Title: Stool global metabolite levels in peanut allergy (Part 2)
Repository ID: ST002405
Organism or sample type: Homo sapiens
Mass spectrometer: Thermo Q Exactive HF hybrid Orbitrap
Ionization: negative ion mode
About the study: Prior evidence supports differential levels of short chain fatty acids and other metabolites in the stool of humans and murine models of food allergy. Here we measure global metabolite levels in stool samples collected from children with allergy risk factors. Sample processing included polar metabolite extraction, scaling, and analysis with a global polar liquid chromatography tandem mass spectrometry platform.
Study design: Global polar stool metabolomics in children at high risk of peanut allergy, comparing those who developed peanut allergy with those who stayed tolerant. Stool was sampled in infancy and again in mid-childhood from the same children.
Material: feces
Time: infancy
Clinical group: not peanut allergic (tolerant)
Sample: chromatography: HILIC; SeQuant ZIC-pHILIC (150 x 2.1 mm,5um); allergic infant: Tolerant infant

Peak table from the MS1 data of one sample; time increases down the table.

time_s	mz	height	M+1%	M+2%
214	96.225	1.4e5	-	-
214	77.796	1.4e5	-	-
214	243.123	1.4e5	-	-
214	107.879	1.3e5	-	-
214	80.610	1.3e5	-	-
214	70.697	1.3e5	-	-
214	86.365	1.2e5	-	-
214	77.206	1.2e5	-	-
214	96.223	1.2e5	-	-
214	77.169	1.2e5	-	-
214	86.362	1.1e5	-	-
214	77.092	1.1e5	-	-
214	77.257	1.1e5	-	-
214	77.274	1.1e5	-	-
214	80.632	1.0e5	-	-
214	80.635	9.6e4	-	-
214	77.242	9.1e4	-	-
214	107.877	8.3e4	-	-
214	77.216	7.4e4	-	-
216	107.884	1.7e5	-	-
216	107.884	1.7e5	-	-
216	70.699	1.4e5	-	-
216	77.944	1.3e5	-	-
216	184.483	1.0e5	-	-
216	77.946	1.0e5	-	-
216	77.213	8.4e4	-	-
216	313.119	7.2e4	-	-
218	225.131	1.1e5	-	-
220	69.005	2.0e5	-	-
220	112.999	1.5e5	-	-
220	112.722	1.4e5	-	-
222	68.984	1.6e5	-	-
224	327.665	1.9e5	-	-
224	437.327	1.4e5	-	-
224	488.240	1.2e5	-	-
224	197.968	5.4e4	-	-
225	200.173	1.0e5	-	-
225	144.045	9.8e4	-	-
225	233.062	4.0e4	-	-
225	77.772	3.5e4	-	-
227	492.266	1.3e5	-	-
227	116.071	1.2e5	-	-
227	132.074	1.1e5	-	-
227	98.024	4.1e4	-	-
227	288.139	3.3e4	-	-
229	243.105	1.4e5	-	-
229	116.079	1.3e5	-	-
229	143.071	9.7e4	-	-
229	393.264	8.8e4	-	-
229	293.151	8.8e4	-	-
229	115.053	6.2e4	-	-
229	204.069	4.0e4	-	-
230	172.110	1.0e5	-	-
230	602.166	7.2e4	-	-
230	273.171	2.8e4	-	-
232	172.097	9.6e4	-	-
232	157.086	8.8e4	-	-
232	471.279	8.7e4	-	-
232	115.039	8.2e4	-	-
232	88.039	7.8e4	-	-
232	221.083	6.8e4	-	-
232	237.124	6.5e4	-	-
232	164.035	6.4e4	-	-
232	343.198	6.1e4	-	-
232	448.152	3.3e4	-	-
232	179.099	3.1e4	-	-
232	243.046	3.0e4	-	-
233	244.118	1.3e5	-	-
233	117.018	6.3e4	-	-
233	453.322	5.5e4	-	-
233	138.055	5.1e4	-	-
233	158.986	4.6e4	-	-
235	73.028	1.4e5	-	-
235	244.614	6.8e4	-	-
235	300.193	6.0e4	-	-
235	319.166	5.5e4	-	-
237	173.081	6.9e4	-	-
237	151.039	6.9e4	-	-
237	422.263	6.3e4	-	-
237	218.045	5.2e4	-	-
237	215.092	2.9e4	-	-
239	261.564	1.2e5	32	-
239	244.119	1.0e5	-	-
239	92.021	9.3e4	-	-
239	74.990	9.0e4	-	-
239	87.008	5.7e4	-	-
239	123.901	5.7e4	-	-
239	80.011	5.6e4	-	-
239	161.045	5.3e4	-	-
240	165.939	9.9e4	-	-
240	150.022	8.6e4	-	-
240	111.019	7.1e4	-	-
240	114.055	6.8e4	-	-
240	101.096	6.1e4	-	-
240	229.582	5.9e4	-	-
240	85.028	5.7e4	-	-
240	91.005	5.1e4	-	-
240	437.254	3.6e4	-	-
242	100.819	8.8e4	-	-
242	132.074	8.4e4	-	-
